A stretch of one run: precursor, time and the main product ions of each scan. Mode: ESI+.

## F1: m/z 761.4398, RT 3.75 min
181.0852	100
182.0888	12
343.1716	11
205.1290	9
147.1472	8
330.1778	8
758.5773	8
217.1288	7
140.0730	7
199.1052	7
167.1038	7
189.1631	6
435.3033	6
183.0959	6
297.1697	6
153.0811	6
203.1084	6
400.2329	6
291.1572	6
105.0908	5
179.1062	5
173.1270	5
325.1571	5
351.1899	5
233.1966	5
309.1743	5
315.1430	5
141.0798	5

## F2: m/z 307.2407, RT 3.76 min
131.0739	100
107.0694	31
159.1095	28
147.1107	24
305.1965	23
158.0963	22
130.1006	20
132.0784	19
115.0759	19
128.0799	15
263.2251	15
107.1083	14
129.0965	14
188.1548	13
133.0918	12
137.0497	12
143.0671	12
213.1696	12
176.8262	12
153.0814	12
189.1219	12
54.0848	11
187.1372	11
109.0743	11
194.0968	11
239.1438	11
135.1058	11
141.0950	11

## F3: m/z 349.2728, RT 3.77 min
347.2488	100
145.0906	90
261.1948	88
333.2652	88
105.0885	80
133.1225	72
148.0670	71
107.0707	60
331.2379	60
265.2487	58
147.0741	57
245.1469	57
148.1081	56
105.1415	55
154.0968	55
159.1544	54
173.0920	54
175.0984	54
117.0855	53
130.0753	53
150.0798	51
247.1936	51
156.1202	50
158.1043	50
99.0637	50
108.1375	50
159.0433	50
160.0808	50

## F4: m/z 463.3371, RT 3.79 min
107.0745	100
131.0802	46
173.1003	42
133.0941	28
307.2440	25
108.0770	24
205.1646	21
144.0910	21
145.0989	20
157.1042	19
187.1580	16
185.1423	14
173.1368	13
119.1140	12
159.1152	12
283.2359	12
174.1059	12
103.0790	12
171.1217	11
129.0983	11
172.1283	11
253.2085	11
117.0944	11
147.1153	11
121.0922	11
211.1541	11
215.1198	10
135.1113	10

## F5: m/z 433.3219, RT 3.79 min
131.0805	100
107.0751	84
173.1352	32
157.1011	26
185.1044	23
197.1434	22
307.2419	22
203.1129	22
173.1004	19
171.1210	18
187.1556	18
103.0789	18
225.1604	18
213.1781	16
121.0924	16
147.1166	15
133.0959	14
159.1152	14
144.0911	14
108.0790	14
184.1273	13
433.3166	13
93.0892	12
183.1233	12
308.2476	12
250.2160	11
193.1295	11
249.1731	11

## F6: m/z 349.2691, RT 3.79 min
293.2440	100
293.2009	84
95.1047	78
107.0716	72
111.1129	64
173.0944	56
333.2780	53
105.0589	53
347.2223	53
69.0641	51
194.2060	51
195.1383	49
212.0983	49
193.1479	47
247.1588	47
149.1044	47
107.1154	46
304.2946	46
179.1057	45
156.9663	44
171.0648	44
175.0596	44
240.1744	44
173.1313	43
228.1942	43
101.0678	42
116.0884	42
129.0132	42

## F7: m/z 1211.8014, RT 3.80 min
617.4034	100
618.4047	35
619.4024	11
615.3806	6
620.4222	5
616.3877	3
271.1606	3
357.2318	3
336.1712	3
181.0922	3
167.1187	3
137.0937	3
367.3259	2
283.1595	2
207.1874	2
177.0971	2
354.2329	2
307.2225	2
318.7085	2
805.4747	2
313.1942	2
621.5289	2
464.7920	2
535.3246	2
763.6266	2
393.3082	2
397.2184	2
623.4398	2

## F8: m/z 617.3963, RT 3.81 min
349.2913	100
615.4087	91
313.1576	78
437.3354	77
157.1493	71
125.1307	66
181.0977	56
189.1443	54
149.1365	52
243.1974	50
335.1842	50
286.2407	49
523.4400	49
209.1678	48
158.1252	44
234.1651	44
247.2083	44
251.1637	43
351.3102	41
114.0744	40
173.1044	40
178.1421	40
403.2242	40
103.0887	39
179.1654	39
275.2123	39
348.2042	39
123.1476	39

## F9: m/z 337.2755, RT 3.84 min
335.2518	100
125.1181	82
146.0442	57
209.1283	54
187.1408	53
207.1802	53
174.0534	50
321.2283	48
124.0638	47
139.0290	46
223.7900	46
104.8684	46
132.1087	46
176.1164	46
187.0565	46
283.1318	46
107.0834	44
111.0688	44
187.0891	44
191.1035	43
320.2524	43
296.1165	42
109.0868	40
113.0138	40
133.1255	40
214.1210	40
231.1862	40
119.1083	39

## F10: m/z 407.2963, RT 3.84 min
251.1785	100
407.2917	89
389.2726	26
235.1810	24
405.3051	22
179.1011	17
91.0729	16
145.1332	16
252.1828	16
405.2746	16
233.1537	15
391.2938	15
293.1954	15
167.1019	15
291.2229	14
132.0813	14
258.0965	13
220.1164	12
251.2261	12
335.2679	12
218.1558	12
278.1979	11
163.1301	11
165.1658	11
211.1235	11
52.0247	11
149.0823	11
197.1909	11

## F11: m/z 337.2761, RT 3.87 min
335.2388	100
129.0891	33
121.0834	32
193.0902	32
144.0972	26
165.1182	26
91.0758	25
143.1083	24
153.0870	24
108.1032	24
136.0953	24
299.2811	24
285.1746	23
249.1935	22
123.1181	22
171.1456	22
273.1904	22
147.1062	21
266.1759	21
305.2309	21
100.1103	21
190.1586	20
229.1096	20
122.0789	20
159.0239	20
301.1624	20
109.0855	20
122.1250	20

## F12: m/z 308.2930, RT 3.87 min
122.0819	100
136.0982	76
290.2630	52
137.1057	33
123.0867	31
192.1705	20
149.1214	19
179.1632	19
206.1884	19
262.2616	18
119.1081	16
94.0828	14
164.1333	13
178.1578	12
148.0963	12
150.1173	12
163.1310	11
162.1261	10
218.1931	10
108.0639	10
109.0701	9
205.1893	9
95.0921	8
135.0909	7
177.0861	7
109.0502	7
159.1644	7
99.0606	6

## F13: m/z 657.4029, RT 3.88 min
181.0809	100
184.1049	21
182.0870	16
167.0989	13
349.2567	12
177.1247	11
337.2496	9
262.1166	9
335.2447	8
153.0826	8
169.1295	8
165.0810	7
149.0856	7
155.0974	7
345.1816	7
367.2763	6
266.1726	6
175.1016	6
249.1311	6
654.4589	6
363.2831	6
421.2928	6
107.0672	6
321.1613	6
201.1550	6
306.1460	6
325.1533	6
336.2562	6

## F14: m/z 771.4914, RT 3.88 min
183.1511	100
133.1239	88
191.1422	80
769.5665	80
169.1306	76
175.1447	71
195.1415	68
362.2736	68
403.2593	65
105.0911	64
709.4669	64
193.1525	61
345.2513	61
181.0813	56
321.1720	56
435.2994	55
413.2598	54
129.0899	53
141.0910	52
335.2560	52
409.3339	52
269.2327	51
351.2732	51
391.2671	50
423.3197	50
172.1382	50
333.2325	50
431.2430	50

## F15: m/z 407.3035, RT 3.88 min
252.1755	100
405.3065	95
233.1588	92
405.2588	84
171.1429	52
293.1852	50
391.2813	48
389.2580	48
130.1078	46
154.1221	43
145.1015	42
140.0983	39
277.1819	39
235.8924	38
294.1055	38
295.1808	38
359.2685	38
189.1097	37
218.2431	37
360.3420	37
107.1153	36
237.1218	36
333.2618	36
95.0660	35
123.1022	35
223.1440	35
249.9938	35
364.2596	34

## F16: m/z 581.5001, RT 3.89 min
579.4458	100
184.1053	94
335.2371	33
267.2073	30
285.1645	29
216.1606	28
181.0785	24
135.1004	22
311.1951	20
525.4480	20
175.1069	19
291.2174	18
279.1834	18
533.4279	17
153.1154	17
217.1985	17
281.2240	17
265.1420	16
161.0845	16
341.1968	16
578.4434	16
251.2089	16
336.2450	16
363.1774	15
379.2582	15
327.2393	15
575.7122	15
579.3173	15

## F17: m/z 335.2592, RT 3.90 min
220.1754	100
233.1285	99
109.0868	95
128.0888	94
193.1118	67
162.0955	65
121.1025	62
202.9202	62
173.1416	61
168.1025	58
103.0759	56
219.1262	55
174.1374	54
299.1872	54
133.8516	53
146.1380	53
161.1289	53
195.1104	53
106.0934	52
121.0872	52
122.0409	52
123.0677	52
136.1065	52
202.8183	52
149.1292	51
172.0496	51
213.1389	51
167.1010	48

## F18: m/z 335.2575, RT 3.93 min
137.0858	100
117.0902	88
167.1150	73
237.1530	56
333.2378	53
213.1501	53
157.1278	51
294.3556	50
107.0653	49
195.1480	49
291.1505	49
317.2478	49
171.1083	46
199.1136	46
210.1586	46
299.2202	46
316.1821	45
192.9909	44
105.0888	43
119.1108	43
158.1273	43
185.0977	43
291.2047	43
146.1236	42
139.0643	41
141.1167	41
203.1805	40
165.0533	39

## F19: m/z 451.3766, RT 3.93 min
449.3378	100
335.2459	64
163.0742	33
251.1752	33
433.3384	31
95.1036	28
107.1023	27
393.2998	27
173.1305	26
336.2423	26
105.0929	24
309.2196	23
391.2983	23
209.1595	20
91.1265	20
309.2464	20
203.1419	19
126.1303	19
265.1521	19
434.3376	18
196.1392	18
323.2437	18
223.1443	18
267.2010	18
407.3062	18
188.0176	17
135.9675	17
158.0973	17

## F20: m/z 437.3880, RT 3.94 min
435.3172	100
435.3520	62
121.1277	23
417.3076	21
335.2465	19
419.2930	17
167.1035	15
418.3736	14
421.3427	14
419.3574	13
387.1389	13
255.1330	12
162.1334	12
145.1006	12
376.2975	12
121.0874	12
377.2605	12
152.0969	11
364.2993	11
435.2083	11
147.1422	11
226.1757	11
285.1306	11
271.9010	11
285.1499	11
338.3026	11
251.1843	10
279.2891	10

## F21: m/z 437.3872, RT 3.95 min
435.3069	100
419.3470	54
335.2352	36
189.0906	35
153.1113	29
175.1070	29
377.2895	28
190.1558	26
207.1679	26
235.1286	25
420.3587	24
191.1305	23
54.9542	23
167.1191	23
378.3161	23
284.1773	22
165.1276	21
153.1562	20
434.4159	20
211.1077	20
213.1525	20
223.1599	20
391.2799	20
161.1210	20
197.0730	20
131.0762	19
167.1808	19
293.1846	19

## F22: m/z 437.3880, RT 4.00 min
435.3213	100
435.3569	73
419.3639	23
417.3084	15
123.0701	14
209.1245	14
109.0845	14
167.1162	12
185.1735	11
249.1843	11
125.0268	11
181.0842	11
193.1306	11
267.2068	11
165.1681	10
175.1489	10
335.2468	10
208.1255	10
190.0435	10
166.1330	9
310.8522	9
195.0975	9
405.3205	9
137.1570	9
194.1170	9
203.0956	9
229.1886	9
107.1046	9

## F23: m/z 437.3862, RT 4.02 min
435.3208	100
419.3531	33
251.2062	27
181.1580	24
235.1420	22
318.1617	22
377.2914	21
121.0840	19
123.1045	19
377.2659	19
143.1127	18
157.1460	18
149.0918	17
434.3443	17
107.1083	16
135.1069	16
159.1474	16
420.3564	16
393.0458	16
172.9713	15
179.1455	15
227.0737	15
259.1892	15
171.1116	15
183.1450	15
279.2340	15
118.8526	15
154.1022	15

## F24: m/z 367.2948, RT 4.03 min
151.1369	100
365.2692	88
365.3028	77
173.1649	67
157.1311	64
145.1276	60
168.1039	58
183.1422	58
225.0644	55
251.1747	52
163.1198	50
349.2619	50
156.1256	49
52.0138	48
181.1300	46
235.2122	46
202.1188	45
348.2389	45
136.0695	44
147.0697	44
167.1394	44
103.0722	44
105.0826	44
115.0825	44
185.1436	44
309.7371	44
123.8602	43
180.0756	43

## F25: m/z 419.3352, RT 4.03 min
167.1037	100
181.0831	52
335.2457	48
105.0888	46
321.2337	41
173.0907	40
163.1046	38
109.0850	38
217.1225	36
191.1091	34
145.0917	33
277.1329	33
305.2316	31
150.1265	30
417.3045	30
107.0775	29
130.0666	29
188.1114	29
161.0902	29
270.1690	28
183.1171	28
269.2350	27
373.2655	27
405.2944	26
144.0840	26
278.2729	26
74.9111	25
135.1342	25

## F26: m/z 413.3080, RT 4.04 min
123.0750	100
163.1158	61
151.0778	61
145.1375	58
251.2290	52
222.1185	49
91.0772	46
195.1128	44
362.0535	44
182.1869	43
185.1695	43
181.0963	41
287.2001	41
153.1313	41
139.1074	40
156.1188	39
268.1420	39
133.0621	37
148.0823	36
190.1073	36
197.1682	36
334.2919	36
137.1348	36
260.2007	35
99.1053	34
129.1073	34
134.1448	34
167.1098	34

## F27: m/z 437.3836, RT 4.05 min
435.3779	100
419.3780	22
335.2675	20
418.3780	17
420.3939	13
123.0674	12
209.1684	12
217.1954	12
363.2934	11
167.1515	11
419.3254	11
434.3744	10
417.3582	10
131.1273	10
251.2225	10
142.1756	9
183.1660	9
421.3158	9
161.1136	9
434.3097	9
129.0712	9
371.1881	9
397.2546	9
154.8079	9
174.1156	9
109.1311	9
179.1105	9
180.0565	9

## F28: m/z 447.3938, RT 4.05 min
433.3658	100
251.2268	66
445.3665	57
335.2696	52
137.0929	49
393.3327	46
151.1138	43
333.2458	43
173.1330	42
431.3355	42
445.8807	37
152.1840	34
119.1371	34
223.1407	34
361.3236	33
120.0875	31
191.1564	31
314.3532	31
111.0755	30
165.1393	30
175.1195	30
239.2073	30
347.8136	30
256.0886	29
338.2705	29
348.2180	29
139.1155	29
156.1097	29

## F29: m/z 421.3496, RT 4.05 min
419.3417	100
145.1036	40
217.1826	40
141.1271	36
403.3531	36
159.1173	31
279.1901	30
145.0521	29
379.3125	28
125.0943	28
383.3473	27
277.1819	26
167.1376	26
147.8582	25
353.2831	25
194.1639	24
251.2296	24
107.1104	24
147.1167	23
161.1310	23
185.1342	23
335.2647	23
75.9915	23
158.0363	23
159.1507	23
161.9628	23
172.1296	23
181.1023	23

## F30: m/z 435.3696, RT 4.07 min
435.3664	100
433.3476	9
433.3176	8
417.3504	8
433.3315	8
347.2924	6
321.2299	5
377.2766	5
415.3146	5
291.2575	5
418.3661	5
109.1259	5
131.0797	4
335.2555	4
322.2500	4
172.1352	4
377.3082	4
419.3609	4
195.1079	4
349.2752	4
419.2822	4
163.0756	4
177.1632	4
273.2492	4
181.0899	4
119.0777	3
164.1095	3
215.1736	3

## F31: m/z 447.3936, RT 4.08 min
447.3913	100
335.2556	36
431.3384	22
189.1350	21
177.0951	20
393.3074	19
137.0889	19
259.1688	16
125.1223	16
430.3157	14
303.9160	13
433.3563	13
185.1199	12
192.1581	12
349.2757	12
433.3158	12
221.1094	12
291.2382	12
113.1235	12
159.1518	12
229.1444	12
373.2968	12
429.3524	12
228.1161	12
144.0897	11
176.1324	11
314.2150	11
353.2669	11

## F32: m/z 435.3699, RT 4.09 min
433.2804	100
433.3122	75
417.3155	73
233.1523	60
419.3186	58
335.2319	52
251.1604	46
415.3076	38
201.1553	32
336.2300	32
317.2171	32
239.0956	30
149.1176	30
184.1030	28
419.2921	27
137.0752	27
319.1961	27
419.3442	27
172.1172	26
415.0745	26
181.1123	23
148.0704	23
152.1439	22
377.2812	22
161.1804	21
199.1394	21
249.1799	21
338.2885	21

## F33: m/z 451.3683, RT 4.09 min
335.2309	100
449.3158	34
433.3197	30
393.2788	23
336.2377	13
249.1429	12
227.1593	12
448.3594	12
251.1607	11
349.2544	11
375.2675	11
195.1334	11
363.2671	10
377.2427	9
179.1313	9
449.2724	9
252.1697	9
267.1871	9
309.2159	8
151.0954	8
144.9343	8
295.1956	8
266.1721	7
334.2209	7
182.1844	7
390.9060	7
164.1579	7
312.1637	6

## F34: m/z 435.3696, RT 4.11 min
433.3226	100
335.2386	88
417.3182	80
251.1614	78
145.1236	39
318.2228	38
191.1326	35
181.0821	34
375.2655	33
123.0709	32
432.2762	29
100.0155	28
131.1037	28
210.9722	28
265.1790	28
179.1139	28
195.1018	28
417.2521	28
413.3011	27
216.1448	26
109.0487	26
168.1396	26
127.0463	26
217.9466	26
310.2292	26
377.2938	26
91.0689	25
107.0993	25

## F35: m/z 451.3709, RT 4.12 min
335.2383	100
449.3209	81
433.3275	64
251.1639	43
393.2911	39
293.1792	32
349.2565	28
309.2259	26
291.2075	26
351.2686	23
377.2528	23
151.1290	21
434.3399	20
191.1349	20
107.0677	18
179.1330	18
333.2229	18
336.2384	17
167.0979	16
415.3138	15
168.1071	15
433.2888	15
159.1046	15
166.1183	15
216.1478	15
158.1504	14
205.1524	14
305.2130	14

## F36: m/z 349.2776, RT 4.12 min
347.2363	100
159.1422	96
275.2038	91
290.1252	82
125.0236	77
205.1325	74
229.1608	73
49.9368	70
161.1287	70
119.1009	69
163.1393	69
277.9270	69
148.1432	68
153.0924	68
168.0203	66
204.1794	66
165.0589	64
148.1214	62
163.1102	62
309.2388	62
125.1171	61
157.1216	61
195.9137	61
97.9442	60
177.1552	60
211.1195	60
219.0253	60
293.2191	60

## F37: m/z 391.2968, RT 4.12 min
161.1233	100
373.2496	94
173.1235	71
107.0684	68
389.2512	63
225.1298	52
375.2670	52
199.1052	51
119.1124	49
341.8207	49
171.1849	48
221.1671	47
171.0861	46
255.1322	44
130.1129	44
170.1328	44
187.1380	44
282.1298	44
169.1279	42
275.0635	42
298.1636	42
310.1680	42
175.0993	40
236.1184	40
253.1255	40
265.1288	40
95.1016	40
160.1448	40

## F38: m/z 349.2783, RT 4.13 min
349.2742	100
251.1761	5
222.1564	5
91.0721	4
257.0589	4
229.1794	4
154.0965	4
153.1033	4
204.1861	4
159.1073	4
217.9028	4
99.8700	4
126.9726	4
159.1485	4
222.1089	4
109.0844	4
171.1163	4
121.0950	4
161.0230	4
230.0985	4
181.1611	4
184.1111	4
105.0926	4
107.1082	4
201.0684	4
128.0887	4
161.0457	4
192.1379	4

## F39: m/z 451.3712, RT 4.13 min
451.3649	100
335.2568	55
449.3458	36
433.3462	24
393.3054	18
251.1814	16
349.2715	12
377.2725	12
309.2322	11
434.3561	10
350.2844	9
317.2405	9
107.1090	8
307.2525	8
291.2179	7
336.2573	7
249.1717	7
205.1190	6
375.2932	6
394.3104	6
242.1588	6
431.3446	6
180.1152	6
310.2285	6
352.2605	6
182.1949	5
435.3679	5
151.1509	5

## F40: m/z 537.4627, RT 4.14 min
537.4550	100
535.4382	41
107.1084	11
517.4288	10
121.1301	9
393.2816	8
519.4464	8
149.1221	8
181.1629	7
307.2658	7
337.2334	7
261.1702	7
193.1262	6
274.1658	6
534.3942	6
476.3704	6
239.0649	6
245.1263	6
310.2614	6
319.2354	6
418.7184	6
102.0680	5
50.0717	5
369.2525	5
241.1017	5
370.2084	5
167.1105	5
262.3080	5

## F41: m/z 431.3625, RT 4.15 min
261.1682	100
319.2292	47
417.3519	44
115.0793	35
123.0680	35
155.1202	33
252.1396	33
131.1075	33
335.2516	31
107.1228	29
123.1025	28
227.2088	28
174.0396	25
142.1145	25
429.3117	25
104.0768	24
162.8095	24
244.2398	24
143.0834	22
216.0866	22
245.1357	22
319.3029	22
145.1388	22
162.0952	22
232.1301	22
251.1823	22
197.1847	21
145.0957	21

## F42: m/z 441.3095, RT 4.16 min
261.1613	100
253.1535	37
123.1077	29
267.1725	28
211.1301	25
157.1160	17
342.2191	15
198.1217	15
191.1090	14
239.0818	14
245.1902	13
197.1070	13
170.9804	12
262.1672	12
135.1086	12
164.0266	12
126.9858	11
167.0662	11
189.1851	11
161.1208	11
181.1179	11
193.2024	11
201.1768	11
157.1308	11
249.1728	11
137.0862	11
151.1088	11
265.2354	11

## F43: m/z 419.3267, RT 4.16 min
419.3240	100
227.1734	56
245.1864	54
213.1522	50
157.1148	50
171.1345	40
231.1702	27
177.1231	24
97.1227	22
115.0757	20
286.1855	20
125.1194	19
279.2081	17
417.3158	17
191.1147	17
159.1485	16
261.1606	15
335.2452	15
181.0845	14
192.1424	14
217.1248	14
385.1996	14
319.2057	13
121.0870	13
130.0427	13
157.1409	13
172.0873	12
214.1603	12

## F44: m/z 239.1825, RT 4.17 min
105.0539	100
163.1079	18
106.0566	11
164.1143	4
127.0306	4
80.9120	3
210.9075	3
107.0692	3
87.8689	3
131.0766	3
123.0650	3
78.9899	3
159.0426	3
86.0774	3
129.0084	3
165.1057	3
54.9813	3
99.0707	3
161.1107	2

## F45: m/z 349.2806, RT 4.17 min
333.2276	100
120.1121	78
346.9515	73
110.0870	72
109.1191	69
119.1111	65
144.0900	65
193.1195	65
251.1831	65
195.0671	64
274.0943	64
312.3701	64
222.0305	63
187.1420	60
257.2261	60
160.1178	59
235.0738	59
245.0982	59
347.2528	59
97.0958	58
107.0969	58
123.0658	58
145.1312	58
161.1259	58
93.0278	57
192.1727	57
207.1699	57
168.1320	56

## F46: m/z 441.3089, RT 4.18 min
261.1574	100
267.1688	53
107.1093	28
197.1069	27
152.0976	27
294.1441	25
181.1293	23
285.1857	23
112.0677	22
127.1022	22
245.1584	21
233.1252	21
295.2160	21
147.0851	21
180.1181	20
229.1676	20
301.1324	20
93.0874	19
191.0790	19
423.2619	19
109.1170	19
195.1079	19
287.1720	19
308.3250	19
115.0685	18
121.0926	18
171.1362	18
231.1618	18

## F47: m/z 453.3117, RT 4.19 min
451.3454	100
209.1162	43
433.3360	40
107.1031	25
450.3444	25
349.2657	21
395.3236	20
267.1693	20
223.1062	20
309.2250	19
394.3041	19
171.1331	18
149.1227	15
133.0898	15
291.2103	15
111.1015	14
383.3174	14
434.3392	14
136.1144	14
152.1067	14
119.0724	13
281.2401	13
109.0880	13
216.1572	13
261.1512	13
139.0979	13
179.1755	13
206.1682	13

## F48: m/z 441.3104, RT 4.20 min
253.1473	100
107.1080	60
267.1710	55
123.0637	50
261.1553	49
137.1252	45
262.1631	44
388.2647	36
167.0988	36
105.0859	34
182.2348	34
119.1059	33
156.9535	33
163.0759	33
263.1216	33
207.1530	32
173.1364	32
191.1380	32
216.2084	32
231.1543	32
246.1658	32
140.1045	30
249.1858	30
361.2636	30
438.3343	30
165.0922	29
439.3280	29
175.1425	29

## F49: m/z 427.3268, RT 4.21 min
211.1339	100
171.1739	82
125.1222	60
267.1677	60
217.1789	57
228.2397	57
109.0832	56
261.1572	54
227.1738	49
212.1353	48
398.4440	47
239.1720	43
121.1187	42
425.3246	41
151.1022	40
225.1470	39
134.1112	38
123.0610	37
222.1493	37
161.1719	36
151.0714	34
155.1153	34
240.1818	34
74.9968	34
135.1043	34
290.1591	34
170.1368	33
189.0905	33

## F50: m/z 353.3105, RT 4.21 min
351.2781	100
133.1320	15
153.1181	15
131.1114	15
268.2233	15
72.0336	14
95.1047	14
175.1771	14
253.2327	14
333.2505	14
333.2759	14
148.1137	13
156.1369	13
269.2371	13
105.0944	13
149.1272	13
211.1880	13
119.1059	13
123.1018	13
237.0875	13
123.0356	12
209.1556	12
183.1917	12
265.1462	12
105.0537	12
144.1106	12
171.1139	12
209.1035	12

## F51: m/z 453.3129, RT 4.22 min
451.3500	100
433.3357	48
251.1705	27
351.2808	25
145.1268	20
119.1065	20
261.1551	19
395.3222	18
109.1240	17
450.3329	15
320.3704	15
377.2695	14
178.1251	14
123.1018	14
47.9761	13
181.0635	13
189.1554	13
335.2658	13
209.1205	13
266.1721	13
129.9957	13
161.1276	13
185.0860	13
121.0920	12
165.1573	12
301.2207	12
319.1898	12
359.1614	12

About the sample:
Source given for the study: LapTop
Acquired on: maXis
Study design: 47 runs from 96-well plate positions, measured on a maXis instrument.
Data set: LapTop v2
